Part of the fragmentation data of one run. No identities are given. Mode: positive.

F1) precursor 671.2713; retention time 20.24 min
{"mz": [104.107, 271.144, 311.138, 355.130, 497.159, 497.232, 498.235, 525.266, 526.269, 539.282, 540.287, 555.242, 569.260, 579.245, 583.277, 584.192, 584.284, 585.289],
 "intensity": [13, 9, 23, 11, 9, 88, 14, 55, 10, 33, 11, 27, 40, 18, 30, 14, 100, 12]}

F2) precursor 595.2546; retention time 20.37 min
{"mz": [475.250, 477.228, 478.236, 501.229, 502.232, 503.207, 504.211, 507.276, 508.279, 533.255, 534.258, 551.160, 551.198, 551.283, 552.286, 559.252, 577.265, 578.267],
 "intensity": [15, 5, 12, 44, 15, 16, 5, 37, 12, 31, 11, 6, 10, 100, 36, 6, 16, 5]}

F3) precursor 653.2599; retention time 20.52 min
{"mz": [449.234, 463.252, 464.256, 490.235, 493.223, 494.229, 507.198, 508.197, 517.223, 518.230, 521.258, 522.261, 549.250, 551.228, 566.252, 567.256, 593.237, 611.249],
 "intensity": [9, 9, 17, 7, 26, 11, 59, 9, 15, 18, 7, 15, 14, 11, 100, 24, 9, 7]}

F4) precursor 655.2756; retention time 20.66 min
{"mz": [437.234, 438.240, 467.208, 481.236, 482.242, 508.225, 519.239, 520.259, 523.286, 524.279, 525.265, 539.245, 551.283, 553.247, 567.279, 568.287, 577.265, 595.279],
 "intensity": [41, 36, 25, 56, 25, 22, 67, 23, 40, 31, 55, 22, 82, 22, 27, 100, 32, 23]}

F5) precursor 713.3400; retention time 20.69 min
{"mz": [552.282, 566.300, 567.303, 580.315, 581.320, 582.322, 625.314, 626.326, 638.330, 639.231, 639.336, 640.340, 641.343],
 "intensity": [27, 26, 17, 16, 27, 18, 21, 23, 38, 16, 100, 72, 21]}

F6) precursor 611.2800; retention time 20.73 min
{"mz": [477.236, 478.241, 487.243, 501.222, 505.253, 515.240, 517.265, 519.232, 523.268, 532.258, 533.263, 550.273, 551.276, 552.282, 561.260, 565.290, 579.270, 593.288],
 "intensity": [14, 19, 31, 19, 43, 15, 40, 15, 21, 23, 100, 13, 45, 56, 72, 16, 23, 48]}

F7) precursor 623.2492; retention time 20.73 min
{"mz": [369.152, 477.241, 489.189, 491.219, 492.264, 493.195, 501.230, 503.206, 504.216, 507.249, 519.239, 521.231, 535.233, 536.243, 563.256, 564.254, 578.271, 595.279],
 "intensity": [8, 23, 11, 41, 8, 10, 11, 27, 13, 9, 21, 8, 21, 100, 60, 63, 7, 11]}

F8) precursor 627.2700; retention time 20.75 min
{"mz": [451.223, 452.227, 453.218, 466.244, 467.235, 468.244, 494.275, 495.266, 505.250, 511.237, 522.275, 523.261, 525.240, 538.257, 539.258, 540.264, 549.256, 567.269],
 "intensity": [12, 13, 32, 18, 52, 32, 14, 55, 32, 14, 13, 66, 32, 15, 39, 100, 18, 78]}

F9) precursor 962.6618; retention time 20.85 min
{"mz": [73.065, 87.044, 145.086, 206.482],
 "intensity": [29, 22, 100, 3]}

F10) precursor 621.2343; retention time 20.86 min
{"mz": [445.245, 459.226, 472.229, 473.231, 474.156, 474.185, 474.241, 488.221, 489.227, 490.235, 499.211, 500.234, 501.229, 517.238, 534.161, 534.242, 545.273, 561.250],
 "intensity": [7, 5, 9, 27, 5, 6, 100, 7, 21, 27, 23, 20, 6, 7, 4, 50, 5, 6]}

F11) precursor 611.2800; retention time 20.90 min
{"mz": [477.232, 478.238, 486.248, 487.241, 505.254, 515.252, 516.259, 517.251, 523.265, 524.253, 532.244, 533.245, 550.268, 551.258, 552.264, 561.257, 579.252, 593.286],
 "intensity": [10, 15, 9, 35, 18, 11, 9, 45, 18, 12, 18, 100, 13, 29, 32, 68, 14, 31]}

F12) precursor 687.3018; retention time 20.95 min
{"mz": [469.260, 470.264, 471.270, 499.245, 500.238, 513.249, 514.254, 551.265, 552.269, 553.264, 554.265, 556.303, 570.297, 583.297, 584.315, 600.315, 601.318, 628.308],
 "intensity": [31, 68, 31, 27, 46, 32, 55, 36, 63, 52, 100, 38, 28, 30, 76, 58, 65, 34]}

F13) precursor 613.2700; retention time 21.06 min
{"mz": [75.044, 467.233, 493.204, 500.246, 505.253, 510.303, 536.285, 537.276, 540.271, 551.284, 567.298, 568.319, 569.195, 569.222, 569.320, 581.262, 585.293, 595.305],
 "intensity": [5, 7, 12, 6, 22, 5, 5, 29, 6, 19, 7, 11, 7, 6, 100, 13, 7, 10]}

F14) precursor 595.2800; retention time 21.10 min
{"mz": [449.234, 460.234, 461.228, 462.234, 463.240, 493.260, 494.271, 506.242, 507.245, 533.255, 534.194, 534.274, 535.159, 535.197, 535.277, 536.280, 566.264, 567.307],
 "intensity": [3, 2, 6, 10, 7, 3, 4, 2, 6, 7, 2, 22, 5, 11, 100, 3, 4, 4]}

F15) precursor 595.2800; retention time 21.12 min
{"mz": [449.233, 460.235, 461.227, 462.234, 463.240, 475.252, 489.266, 494.259, 506.239, 507.241, 533.254, 534.258, 535.159, 535.195, 535.260, 536.278, 566.261, 567.292],
 "intensity": [2, 2, 7, 11, 7, 2, 2, 3, 2, 7, 6, 23, 5, 8, 100, 2, 3, 4]}

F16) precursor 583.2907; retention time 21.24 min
{"mz": [449.242, 475.260, 481.265, 497.235, 507.289, 510.279, 525.188, 525.267, 526.192, 526.270, 533.272, 539.305, 551.285, 552.290, 553.268, 554.273, 565.301, 566.308],
 "intensity": [6, 4, 8, 4, 11, 6, 11, 100, 4, 33, 8, 8, 31, 19, 6, 3, 13, 4]}

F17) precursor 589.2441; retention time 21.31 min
{"mz": [457.237, 458.245, 483.215, 484.224, 485.232, 486.239, 489.226, 501.225, 502.235, 512.215, 513.228, 514.234, 528.226, 529.222, 530.227, 544.242, 545.270, 546.259],
 "intensity": [20, 14, 21, 52, 83, 43, 12, 14, 19, 38, 100, 32, 18, 55, 20, 16, 47, 17]}

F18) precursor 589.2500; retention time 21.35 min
{"mz": [456.226, 457.235, 482.219, 483.215, 484.222, 485.230, 486.239, 488.230, 489.239, 501.239, 502.247, 512.231, 513.226, 514.240, 528.227, 529.237, 544.260, 545.271],
 "intensity": [15, 23, 12, 36, 74, 86, 30, 12, 13, 20, 20, 65, 100, 15, 35, 57, 24, 49]}

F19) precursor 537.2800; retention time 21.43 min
{"mz": [435.255, 436.256, 437.260, 448.220, 449.223, 462.235, 463.239, 465.295, 507.243, 507.288, 508.245, 508.295, 509.190, 509.281, 510.285, 519.281, 522.268, 537.276],
 "intensity": [1, 4, 6, 2, 5, 1, 2, 2, 1, 1, 2, 4, 1, 19, 1, 1, 1, 100]}

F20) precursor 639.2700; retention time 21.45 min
{"mz": [449.269, 475.253, 478.233, 479.236, 491.220, 492.223, 493.225, 503.235, 504.254, 507.282, 508.279, 535.262, 537.256, 550.257, 551.261, 552.195, 552.280, 579.272],
 "intensity": [7, 6, 10, 24, 6, 13, 34, 12, 6, 8, 9, 13, 6, 11, 25, 11, 100, 6]}

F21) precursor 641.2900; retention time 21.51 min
{"mz": [422.243, 423.244, 424.261, 453.219, 466.242, 467.235, 503.253, 504.246, 505.251, 509.283, 510.305, 536.288, 537.277, 539.272, 553.274, 554.298, 563.275, 581.287],
 "intensity": [17, 34, 14, 20, 25, 51, 15, 21, 43, 57, 18, 15, 88, 28, 42, 100, 28, 48]}

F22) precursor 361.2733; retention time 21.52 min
{"mz": [359.129],
 "intensity": [100]}

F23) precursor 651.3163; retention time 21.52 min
{"mz": [65.884, 96.930, 133.023, 181.048, 195.961, 241.047, 356.834, 410.489, 416.513, 487.954, 578.306],
 "intensity": [30, 34, 45, 32, 33, 35, 30, 32, 38, 33, 100]}

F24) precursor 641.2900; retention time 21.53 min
{"mz": [422.243, 423.247, 424.261, 453.219, 466.229, 467.235, 505.250, 509.281, 510.288, 525.257, 536.274, 537.277, 539.271, 553.275, 554.297, 563.275, 568.313, 581.294],
 "intensity": [21, 35, 17, 24, 26, 58, 54, 60, 27, 18, 22, 94, 38, 43, 100, 28, 27, 37]}

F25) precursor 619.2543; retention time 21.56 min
{"mz": [457.245, 484.227, 499.226, 500.221, 504.267, 515.245, 516.252, 517.240, 527.207, 528.214, 531.259, 532.258, 543.239, 559.253, 560.260, 573.273],
 "intensity": [16, 38, 45, 47, 33, 49, 25, 24, 60, 28, 17, 16, 35, 100, 61, 17]}

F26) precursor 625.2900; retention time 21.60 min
{"mz": [423.244, 461.234, 487.251, 501.219, 505.253, 515.251, 517.261, 537.279, 545.272, 546.259, 547.194, 547.278, 565.289, 566.298, 575.276, 579.307, 593.289, 607.305],
 "intensity": [8, 6, 6, 11, 14, 7, 6, 20, 9, 13, 10, 100, 7, 15, 34, 6, 7, 19]}

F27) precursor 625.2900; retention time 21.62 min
{"mz": [423.254, 424.259, 461.223, 487.243, 488.221, 501.232, 505.257, 515.244, 537.279, 545.255, 546.257, 547.192, 547.260, 565.288, 566.297, 575.255, 579.310, 607.283],
 "intensity": [4, 3, 5, 6, 3, 3, 6, 3, 8, 7, 12, 8, 100, 4, 5, 28, 3, 9]}

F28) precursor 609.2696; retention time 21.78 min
{"mz": [145.086, 149.095, 281.040, 451.254, 477.188, 482.230, 501.229, 502.243, 505.265, 518.238, 522.235, 531.254, 533.151, 533.254, 537.295, 565.207, 565.280, 581.290],
 "intensity": [3, 3, 4, 5, 9, 9, 17, 3, 7, 3, 4, 3, 5, 100, 5, 3, 55, 10]}

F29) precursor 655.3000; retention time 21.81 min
{"mz": [144.101, 236.149, 237.153, 444.333, 446.347, 447.352, 458.347, 459.352, 479.245, 480.248, 481.250, 509.281, 539.256, 553.272, 563.273, 567.290, 568.312, 595.302],
 "intensity": [15, 100, 24, 13, 18, 19, 21, 17, 13, 20, 39, 31, 19, 46, 15, 39, 64, 16]}

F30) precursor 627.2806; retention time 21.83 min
{"mz": [75.044, 469.260, 493.200, 500.241, 505.238, 506.230, 508.251, 521.271, 551.199, 551.284, 552.270, 566.303, 580.254, 583.220, 583.313, 584.316, 595.292, 599.310],
 "intensity": [10, 7, 15, 12, 34, 13, 9, 7, 11, 100, 32, 7, 7, 8, 62, 24, 9, 7]}

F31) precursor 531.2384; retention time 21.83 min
{"mz": [430.215, 443.223, 444.229, 445.235, 457.248, 458.247, 459.252, 460.257, 485.235, 486.240, 487.249, 488.239, 503.246, 504.249, 513.228, 516.215, 517.219, 531.239],
 "intensity": [1, 1, 3, 1, 1, 17, 10, 2, 2, 1, 1, 1, 3, 1, 1, 1, 1, 100]}

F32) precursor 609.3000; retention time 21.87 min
{"mz": [448.228, 449.226, 460.227, 461.228, 462.234, 463.241, 475.242, 489.266, 494.256, 507.240, 547.272, 548.290, 549.172, 549.209, 549.277, 550.298, 577.273, 581.322],
 "intensity": [2, 3, 3, 7, 10, 9, 3, 2, 3, 2, 7, 18, 5, 9, 100, 3, 4, 4]}

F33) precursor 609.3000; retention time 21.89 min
{"mz": [449.234, 460.235, 461.230, 462.235, 463.241, 475.240, 489.262, 547.289, 548.275, 549.173, 549.211, 549.295, 550.281, 577.292, 581.324],
 "intensity": [2, 3, 8, 10, 8, 3, 3, 7, 19, 6, 11, 100, 4, 4, 3]}

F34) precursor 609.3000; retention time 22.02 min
{"mz": [461.227, 462.235, 463.240, 475.242, 489.265, 495.159, 507.243, 547.289, 548.275, 549.171, 549.210, 549.294, 577.290, 581.320],
 "intensity": [7, 11, 8, 3, 2, 5, 2, 5, 15, 5, 11, 100, 4, 2]}

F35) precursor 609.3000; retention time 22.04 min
{"mz": [461.242, 462.236, 463.241, 493.120, 494.110, 494.158, 495.158, 496.062, 496.092, 496.152, 508.130, 522.159, 523.155, 548.208, 548.291, 549.210, 549.295, 550.298],
 "intensity": [6, 11, 6, 6, 8, 21, 39, 6, 7, 100, 10, 7, 15, 6, 59, 6, 52, 10]}

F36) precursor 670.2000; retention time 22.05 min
{"mz": [496.151, 497.153, 521.133, 522.065, 522.131, 523.036, 523.069, 523.133, 524.141, 537.165, 555.161, 595.157, 610.203, 611.206],
 "intensity": [17, 6, 3, 3, 47, 5, 7, 100, 5, 2, 4, 4, 6, 3]}

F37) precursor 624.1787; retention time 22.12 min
{"mz": [110.997, 258.119, 385.377, 392.972, 397.070, 415.220, 453.114, 481.146, 482.153, 494.159, 495.172, 509.154, 537.142, 546.274, 564.089, 564.177, 596.112, 596.206],
 "intensity": [3, 3, 2, 3, 3, 3, 21, 13, 33, 4, 4, 11, 4, 6, 12, 100, 9, 71]}

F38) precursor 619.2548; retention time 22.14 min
{"mz": [486.204, 499.211, 500.216, 501.136, 501.167, 501.228, 502.172, 502.231, 559.252, 560.260],
 "intensity": [4, 5, 20, 5, 8, 100, 3, 30, 2, 3]}

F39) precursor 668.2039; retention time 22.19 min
{"mz": [116.022, 204.020, 235.134, 484.861, 490.086, 494.169, 496.165, 520.148, 521.151, 522.070, 522.148, 523.154, 536.161, 542.950, 552.181, 554.176, 592.176, 594.174],
 "intensity": [3, 3, 3, 3, 3, 6, 6, 100, 16, 10, 94, 6, 3, 3, 5, 3, 6, 5]}

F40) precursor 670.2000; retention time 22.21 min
{"mz": [236.149, 237.152, 446.356, 447.364, 459.364, 460.365, 496.166, 497.170, 522.147, 523.073, 523.151, 524.159, 555.176, 582.215, 595.181, 610.111, 610.210, 611.209],
 "intensity": [14, 8, 5, 7, 6, 4, 53, 6, 19, 11, 100, 6, 4, 4, 7, 4, 21, 3]}

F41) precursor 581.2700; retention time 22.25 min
{"mz": [422.241, 423.252, 453.224, 454.228, 463.239, 477.256, 494.234, 503.243, 504.248, 505.159, 505.189, 505.251, 509.281, 535.267, 537.209, 537.277, 549.277, 553.288],
 "intensity": [5, 4, 3, 6, 4, 4, 5, 9, 12, 5, 5, 100, 8, 4, 4, 58, 16, 9]}

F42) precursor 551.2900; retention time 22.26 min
{"mz": [435.206, 435.254, 436.256, 437.260, 448.218, 449.221, 450.277, 462.235, 463.238, 464.254, 491.273, 519.266, 521.266, 522.307, 523.234, 523.297, 524.315, 536.286],
 "intensity": [5, 11, 31, 36, 14, 21, 4, 7, 13, 4, 6, 12, 5, 27, 6, 100, 5, 6]}

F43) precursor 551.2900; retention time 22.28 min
{"mz": [434.210, 435.208, 435.254, 436.257, 437.261, 448.219, 449.222, 462.244, 463.238, 464.253, 491.282, 519.267, 522.260, 522.312, 523.232, 523.297, 536.281, 551.292],
 "intensity": [1, 1, 2, 7, 8, 3, 6, 1, 2, 1, 1, 3, 2, 4, 1, 22, 1, 100]}

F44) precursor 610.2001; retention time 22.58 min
{"mz": [467.137, 468.132, 481.146, 482.156, 493.120, 494.065, 494.096, 494.153, 495.158, 496.091, 496.152, 497.162, 520.143, 522.148, 524.159, 566.190, 583.228, 594.190],
 "intensity": [3, 4, 4, 2, 4, 5, 5, 100, 18, 4, 65, 4, 2, 6, 2, 2, 4, 2]}

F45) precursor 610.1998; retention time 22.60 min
{"mz": [467.139, 493.121, 494.064, 494.094, 494.153, 495.158, 496.167, 522.163, 566.193],
 "intensity": [2, 5, 6, 8, 100, 10, 15, 4, 2]}

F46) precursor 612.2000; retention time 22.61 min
{"mz": [91.057, 167.055, 239.095, 285.012, 299.061, 357.072, 468.122, 469.128, 482.142, 483.157, 496.157, 497.094, 497.169, 498.181, 552.198, 569.201, 583.183, 584.225],
 "intensity": [17, 7, 9, 6, 8, 6, 13, 28, 8, 16, 45, 8, 100, 32, 16, 7, 14, 36]}

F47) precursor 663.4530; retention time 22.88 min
{"mz": [307.112, 327.079, 383.140, 421.267, 422.269, 439.203, 495.266, 551.329, 575.447],
 "intensity": [2, 3, 27, 3, 3, 82, 100, 6, 2]}

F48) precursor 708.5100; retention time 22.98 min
{"mz": [144.102, 236.149, 328.083, 383.141, 439.202, 440.213, 446.352, 454.359, 456.376, 470.345, 472.362, 474.380, 495.175, 495.266, 497.284, 551.327, 677.272, 678.251],
 "intensity": [5, 38, 5, 9, 33, 3, 3, 4, 3, 6, 12, 10, 4, 100, 4, 19, 5, 4]}

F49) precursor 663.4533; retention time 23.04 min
{"mz": [327.079, 383.141, 439.154, 439.203, 495.176, 495.209, 495.266, 551.346],
 "intensity": [4, 28, 6, 78, 6, 8, 100, 6]}

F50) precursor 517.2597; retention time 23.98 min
{"mz": [461.275, 488.163, 488.235, 489.236, 489.280, 501.244, 502.251],
 "intensity": [13, 10, 100, 7, 26, 7, 28]}

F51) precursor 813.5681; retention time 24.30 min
{"mz": [447.219, 461.233, 462.251, 507.290, 534.199, 534.280, 535.169, 535.206, 535.287, 535.371],
 "intensity": [4, 7, 2, 8, 3, 30, 5, 11, 100, 3]}

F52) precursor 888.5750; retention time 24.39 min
{"mz": [220.217, 407.116, 477.230, 478.233, 479.256, 521.234, 534.419, 537.268, 538.252, 549.264, 550.273, 551.284, 556.862, 578.267, 581.260, 582.263, 610.302, 611.307],
 "intensity": [8, 8, 81, 72, 32, 12, 6, 27, 29, 9, 22, 100, 7, 7, 21, 19, 78, 56]}

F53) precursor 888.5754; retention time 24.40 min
{"mz": [477.228, 478.231, 479.246, 510.275, 521.232, 522.237, 536.253, 537.250, 538.268, 550.273, 551.199, 551.285, 581.261, 582.266, 610.203, 610.303, 611.207, 611.308],
 "intensity": [99, 98, 30, 10, 13, 14, 10, 29, 27, 31, 13, 100, 36, 28, 15, 95, 13, 79]}

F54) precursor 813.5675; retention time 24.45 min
{"mz": [447.217, 461.234, 462.252, 507.276, 534.199, 534.279, 535.169, 535.206, 535.286, 535.371],
 "intensity": [3, 8, 3, 8, 3, 29, 5, 10, 100, 3]}

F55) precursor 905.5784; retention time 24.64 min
{"mz": [493.223, 494.243, 507.237, 553.264, 566.266, 567.189, 567.279, 595.276, 599.305, 626.299, 627.202, 627.306],
 "intensity": [9, 4, 7, 4, 3, 9, 100, 15, 3, 28, 12, 83]}

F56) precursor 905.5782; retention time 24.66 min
{"mz": [100.023, 124.040, 176.826, 493.226, 507.255, 510.771, 526.276, 536.251, 553.260, 554.262, 566.270, 567.190, 567.278, 595.277, 626.298, 627.201, 627.305, 676.853],
 "intensity": [3, 3, 3, 10, 5, 3, 5, 3, 4, 3, 4, 8, 100, 13, 26, 11, 86, 3]}

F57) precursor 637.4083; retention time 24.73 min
{"mz": [62.980, 303.190, 304.194, 379.189, 380.192, 381.187, 397.199, 637.409],
 "intensity": [2, 42, 7, 100, 20, 4, 6, 16]}

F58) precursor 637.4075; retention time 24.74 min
{"mz": [303.191, 304.194, 379.189, 380.192, 381.188, 397.199, 637.410],
 "intensity": [45, 6, 100, 19, 4, 6, 17]}

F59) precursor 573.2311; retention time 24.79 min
{"mz": [168.955, 198.964, 210.965, 228.976, 270.986, 273.181, 288.997, 345.023],
 "intensity": [3, 12, 3, 4, 100, 3, 6, 20]}

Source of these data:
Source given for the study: environmental samples
Instrument: Q Exactive
Preparation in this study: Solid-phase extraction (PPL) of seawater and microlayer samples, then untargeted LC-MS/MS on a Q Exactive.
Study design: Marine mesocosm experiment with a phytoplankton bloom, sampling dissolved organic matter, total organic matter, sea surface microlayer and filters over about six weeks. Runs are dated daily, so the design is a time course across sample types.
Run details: extract: solid-phase extraction (PPL); material: total organic matter; setting: seaspray mesocosm
Project: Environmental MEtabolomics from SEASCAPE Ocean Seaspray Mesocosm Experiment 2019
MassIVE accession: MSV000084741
